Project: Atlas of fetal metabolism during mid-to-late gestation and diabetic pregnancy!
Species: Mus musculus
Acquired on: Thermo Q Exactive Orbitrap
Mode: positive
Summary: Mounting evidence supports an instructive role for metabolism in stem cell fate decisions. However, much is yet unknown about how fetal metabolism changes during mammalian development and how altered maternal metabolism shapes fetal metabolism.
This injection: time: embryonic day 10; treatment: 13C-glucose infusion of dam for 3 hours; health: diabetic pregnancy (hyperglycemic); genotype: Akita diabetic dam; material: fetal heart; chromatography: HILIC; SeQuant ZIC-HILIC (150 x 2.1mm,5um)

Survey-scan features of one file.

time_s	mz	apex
506	193.0952	1.8e4
506	295.1138	1.7e4
506	128.1077	1.2e4
509	173.0216	2.8e5
509	489.1160	2.4e5
509	312.1207	1.9e5
509	316.1342	1.6e5
509	365.1064	1.5e5
509	306.0762	8.0e4
509	195.0037	7.4e4
509	226.0387	5.4e4
509	406.1289	4.7e4
509	176.0316	4.4e4
509	157.0745	4.3e4
509	306.0593	4.3e4
509	476.1629	3.9e4
509	323.1025	3.2e4
509	134.0817	3.2e4
509	456.2021	3.1e4
509	164.0560	3.1e4
509	255.0097	2.8e4
509	293.1068	2.4e4
509	345.1335	1.6e4
509	191.1113	1.5e4
509	172.0973	1.5e4
509	401.2488	1.5e4
509	118.0692	1.3e4
513	311.1173	2.3e5
513	431.0740	1.1e5
513	313.1242	1.1e5
513	260.0884	9.7e4
513	116.1077	8.2e4
513	282.1191	7.4e4
513	292.1034	6.3e4
513	561.1987	5.7e4
513	314.1275	4.8e4
513	172.0724	3.4e4
513	190.0481	3.2e4
513	315.1307	3.2e4
513	288.0658	3.0e4
513	343.1242	2.6e4
513	417.0923	2.6e4
513	188.0559	2.5e4
513	182.0455	2.4e4
513	347.0259	2.2e4
513	156.0409	2.1e4
513	567.2184	1.9e4
513	308.0654	1.8e4
513	245.0616	1.8e4
513	201.1604	1.5e4
513	246.1342	1.4e4
513	248.1706	1.3e4
513	325.1136	1.3e4
516	205.0827	2.0e5
516	212.0632	9.1e4
516	257.1541	8.3e4
516	212.0744	2.9e4
516	345.0825	1.9e4
516	652.0539	1.6e4
516	145.0500	1.5e4
516	244.1912	1.4e4
516	365.2078	1.2e4
516	263.0872	1.0e4
519	168.0297	1.9e5
519	395.1102	1.8e5
519	325.0439	1.7e5
519	630.0734	9.3e4
519	212.1062	7.2e4
519	212.0778	7.0e4
519	212.1778	4.9e4
519	536.0807	4.2e4
519	841.1095	4.0e4
519	342.0706	3.9e4
519	212.1360	3.2e4
519	180.0876	2.9e4
519	212.0309	2.9e4
519	175.0831	2.4e4
519	467.0445	2.2e4
519	136.0973	2.2e4
519	142.0868	2.1e4
519	146.0275	2.1e4
519	212.0016	2.1e4
519	212.1122	2.0e4
519	445.1142	2.0e4
519	195.0885	1.8e4
519	291.0173	1.7e4
519	630.1332	1.7e4
519	156.1025	1.6e4
519	367.1132	1.6e4
519	233.0275	1.6e4
519	173.0927	1.5e4
519	192.0508	1.5e4
519	606.1465	1.4e4
519	196.0811	1.2e4
522	625.1172	2.8e5
522	428.0379	2.8e5
522	192.0331	2.6e5
522	290.0211	2.4e5
522	445.0620	1.9e5
522	204.0873	1.8e5
522	634.1163	1.5e5
522	819.1270	1.5e5
522	216.0151	1.3e5
522	611.1005	1.0e5
522	213.0409	9.0e4
522	615.1562	8.8e4
522	614.1107	8.6e4
522	380.1244	7.8e4
522	483.0470	7.2e4
522	122.0818	6.1e4
522	195.0432	5.9e4
522	260.0538	5.6e4
522	656.0989	5.2e4
522	613.1074	4.4e4
522	628.1275	4.2e4
522	639.0751	4.0e4
522	249.9996	4.0e4
522	304.1027	3.7e4
522	315.1071	3.6e4
522	631.1372	3.6e4
522	519.1282	3.4e4
522	182.0667	3.2e4
522	312.0030	3.0e4
522	195.0172	2.7e4
522	228.1237	2.6e4
522	176.0672	2.5e4
522	138.0564	2.4e4
522	180.0452	2.4e4
522	442.1863	2.2e4
522	404.0246	2.1e4
522	275.0397	1.9e4
522	422.0366	1.6e4
522	317.0657	1.4e4
522	281.2676	1.0e4
522	244.1185	1.0e4
526	212.0915	2.0e5
526	191.0669	1.4e5
526	217.1553	1.4e5
526	171.0058	9.3e4
526	212.0614	9.2e4
526	212.0874	7.4e4
526	188.0325	5.8e4
526	169.0249	4.8e4
526	90.0922	4.5e4
526	237.9969	3.0e4
526	174.0159	2.9e4
526	152.0558	2.8e4
526	263.0087	2.5e4
526	223.0927	2.5e4
526	272.0884	2.2e4
526	307.1137	2.1e4
526	280.0353	1.8e4
526	300.0390	1.8e4
526	178.0360	1.6e4
526	228.2328	1.5e4
526	143.0401	1.5e4
526	256.0076	1.5e4
526	450.1284	1.3e4
526	342.2032	1.2e4
526	160.1337	1.0e4
529	235.0931	1.4e5
529	564.0995	5.5e4
529	324.1297	3.2e4
529	262.0693	2.5e4
529	382.2014	2.4e4
529	262.1515	1.8e4
529	515.1489	1.7e4
529	185.0563	1.6e4
529	302.1184	1.5e4
529	278.0877	1.5e4
529	165.0686	1.2e4
529	275.1720	1.2e4
532	234.0777	2.8e5
532	375.0449	8.8e4
532	749.1096	5.0e4
532	413.0299	4.2e4
532	142.0070	3.0e4
532	142.0203	2.2e4
532	569.0579	2.1e4
532	316.1627	1.7e4
532	309.1664	1.5e4
532	278.2121	9.4e3
535	353.1150	2.9e5
535	305.0281	2.5e5
535	220.0043	1.4e5
535	250.0516	1.2e5
535	343.0131	9.3e4
535	325.0933	9.0e4
535	446.0479	8.8e4
535	232.1411	8.8e4
535	494.0826	8.3e4
535	185.9909	5.8e4
535	327.0097	5.5e4
535	205.0356	5.3e4
535	422.1264	4.9e4
535	382.1353	4.7e4
535	142.0463	4.1e4
535	146.1656	3.8e4
535	204.1350	3.4e4
535	262.0274	3.1e4
535	375.0971	2.6e4
535	231.0273	2.4e4
535	241.0497	1.5e4
535	261.1216	1.3e4
535	245.0904	1.2e4
535	280.1630	1.0e4
535	117.0665	8.8e3
539	276.1561	1.6e5
539	262.1040	1.3e5
539	349.0551	9.5e4
539	268.1034	6.8e4
539	179.9828	4.2e4
539	212.1397	3.1e4
539	490.0747	2.3e4
539	295.1505	2.2e4
539	244.0797	2.1e4
539	143.0241	1.7e4
539	137.0462	1.5e4
542	203.0533	8.7e4
542	299.9705	7.1e4
542	221.0775	4.9e4
542	296.0985	4.7e4
542	141.9815	4.4e4
542	392.1130	4.3e4
542	160.1085	3.7e4
542	142.0716	3.0e4
542	131.1184	2.9e4
542	297.1022	1.7e4
542	142.0034	1.7e4
542	298.1051	1.3e4
542	87.0926	1.3e4
545	184.0247	1.2e5
545	248.0771	8.3e4
545	261.9858	6.6e4
545	212.0146	6.2e4
545	210.0615	3.5e4
545	359.9626	3.0e4
545	248.0536	3.0e4
545	200.0196	2.6e4
545	213.0163	2.6e4
545	443.9438	2.4e4
545	372.0466	2.4e4
545	457.9408	2.1e4
545	248.0881	1.7e4
545	253.0092	1.4e4
545	141.0064	1.1e4
545	192.0508	1.1e4
545	113.1080	8.9e3
545	218.1252	8.4e3
549	459.9036	2.6e5
549	104.0958	1.1e5
549	324.0598	1.1e5
549	335.0744	9.0e4
549	104.1353	8.7e4
549	104.0790	8.2e4
549	104.1213	7.8e4
549	481.8857	5.7e4
549	104.0924	4.9e4
549	557.8808	4.6e4
549	304.0799	3.8e4
549	279.0481	3.6e4
549	136.0623	2.1e4
549	579.8628	2.0e4
549	402.0572	1.9e4
549	599.8371	1.7e4
549	211.0357	1.6e4
549	117.0705	9.8e3
552	433.8880	2.7e5
552	338.0866	2.6e5
552	98.9850	2.3e5
552	116.0114	1.1e5
552	104.1114	1.0e5
552	104.1105	9.8e4
552	514.8388	9.6e4
552	104.1193	9.4e4
552	531.8653	8.7e4
552	120.9667	6.9e4
552	400.9015	6.8e4
552	104.0930	5.9e4
552	140.0111	4.9e4
552	104.1125	3.9e4
552	629.8423	3.5e4
552	653.7887	2.7e4
552	626.8173	2.6e4
552	104.1135	2.4e4
552	104.1236	2.4e4
552	148.0972	2.3e4
552	697.2185	2.0e4
552	268.0492	1.9e4
552	392.9155	1.6e4
552	294.9386	1.6e4
552	239.9256	1.5e4
552	498.8790	1.3e4
552	512.8622	1.2e4
552	417.9280	1.0e4
552	556.7949	9.9e3
552	504.3248	8.9e3
555	438.8433	2.0e5
555	218.9435	7.0e4
555	366.0817	6.6e4
555	528.8400	4.9e4
555	654.7715	4.7e4
555	414.8978	3.6e4
555	658.7431	2.6e4
555	454.8172	2.4e4
555	389.1324	2.4e4
555	612.8148	2.3e4
555	174.0402	2.3e4
555	399.9050	1.8e4
555	282.1012	1.3e4
555	422.8831	1.2e4
555	480.9376	9.7e3
555	636.7600	8.9e3
559	414.8850	1.2e5
559	104.0962	8.6e4
559	104.1180	4.7e4
559	104.1151	3.5e4
559	536.8210	3.5e4
559	104.1017	2.5e4
559	246.0371	2.1e4
559	337.1165	2.0e4
559	634.7983	2.0e4
559	573.8214	1.9e4
559	671.7988	1.5e4
559	558.8031	1.1e4
559	198.1131	9.6e3
559	148.1144	8.0e3
559	144.1137	7.8e3
562	447.0686	2.6e5
562	336.8947	1.1e5
562	243.0270	9.5e4
562	353.9213	8.3e4
562	171.0058	4.9e4
562	205.0825	4.2e4
562	460.8253	2.5e4
562	540.8350	2.3e4
562	188.0324	1.8e4
562	265.1124	1.7e4
562	469.0510	1.6e4
562	289.0394	1.4e4
562	578.7762	1.4e4
562	732.7750	1.4e4
562	171.0405	1.4e4
562	161.9931	1.3e4
562	545.0460	1.2e4
562	570.7962	1.2e4
562	174.0160	1.2e4
562	656.7761	1.1e4
562	557.8612	1.1e4
562	562.8172	8.2e3
562	146.1180	8.0e3
562	225.0166	7.8e3
562	151.0871	5.7e3
565	261.0376	1.7e5
565	278.0642	8.8e4
565	256.9284	8.7e4
565	283.0195	7.7e4
565	184.0359	6.7e4
565	430.8626	4.6e4
565	264.0477	3.1e4
565	436.8798	3.0e4
565	267.0575	2.8e4
565	676.7536	2.5e4
565	273.9549	2.3e4
565	205.1553	2.0e4
565	276.0478	1.6e4
565	534.8583	1.4e4
565	237.0164	1.4e4
565	554.8183	1.3e4
565	192.9880	1.2e4
565	285.0261	1.2e4
565	648.7996	1.2e4
565	201.0624	9.7e3
565	668.7728	7.2e3
565	332.8853	6.8e3
569	358.8767	8.2e4
569	273.0375	6.2e4
569	338.9025	4.3e4
569	337.1723	3.5e4
569	313.0301	3.3e4
569	436.8669	2.8e4
569	209.9934	2.7e4
569	308.0746	2.2e4
569	404.1132	1.8e4
569	219.0060	1.5e4
569	256.8995	1.5e4
569	192.9666	1.5e4
569	214.9484	9.4e3
569	617.8261	7.6e3
569	206.1031	7.2e3
572	408.1080	2.3e5
572	191.0668	1.3e5
572	278.9104	7.2e4
572	212.0642	5.9e4
572	411.1180	4.7e4
572	291.0481	3.5e4
572	357.9346	2.4e4
572	373.9122	2.3e4
572	213.0482	1.6e4
572	162.0401	1.4e4
